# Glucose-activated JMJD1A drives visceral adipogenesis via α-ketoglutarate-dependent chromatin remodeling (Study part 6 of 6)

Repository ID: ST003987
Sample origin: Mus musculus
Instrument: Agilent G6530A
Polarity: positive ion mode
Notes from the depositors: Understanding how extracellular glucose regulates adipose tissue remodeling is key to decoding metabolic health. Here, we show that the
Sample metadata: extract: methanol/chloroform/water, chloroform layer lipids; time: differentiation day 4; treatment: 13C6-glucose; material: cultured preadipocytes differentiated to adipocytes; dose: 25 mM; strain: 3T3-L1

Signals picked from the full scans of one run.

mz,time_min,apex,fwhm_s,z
336.319,19.37,2.2e2,3,-
122.096,19.38,4.4e2,13,-
269.215,19.40,4.9e2,36,-
155.108,19.40,2.9e2,21,-
127.084,19.40,2.8e2,8,-
283.271,19.40,2.4e2,3,-
168.039,19.41,3.4e2,4,-
329.159,19.41,3.1e2,33,-
237.179,19.42,4.0e2,15,-
101.067,19.42,3.2e2,15,-
101.108,19.43,4.3e2,30,-
249.200,19.43,2.6e2,5,-
202.145,19.43,2.6e2,4,-
365.361,19.44,3.9e2,8,-
125.096,19.44,2.5e2,17,-
133.091,19.45,2.4e2,4,-
854.062,19.46,2.8e2,36,-
282.281,19.46,2.6e2,5,-
144.105,19.46,2.5e2,12,-
281.214,19.46,2.4e2,7,-
347.241,19.48,2.6e2,32,-
448.286,19.48,2.4e2,16,-
228.229,19.48,2.2e2,9,-
114.103,19.49,5.4e2,7,-
203.120,19.51,3.0e2,15,-
253.212,19.51,2.3e2,15,-
122.097,19.53,3.3e2,8,-
125.071,19.53,2.7e2,11,-
249.203,19.53,2.3e2,5,-
202.148,19.53,2.2e2,7,-
207.158,19.54,4.4e2,13,-
283.267,19.54,2.9e2,11,-
153.091,19.54,2.5e2,14,-
101.107,19.55,4.9e2,21,-
280.163,19.55,4.8e2,5,-
241.173,19.55,3.5e2,15,-
163.135,19.55,3.2e2,7,-
283.263,19.56,2.7e2,15,-
113.062,19.56,2.2e2,5,-
237.183,19.57,3.0e2,5,-
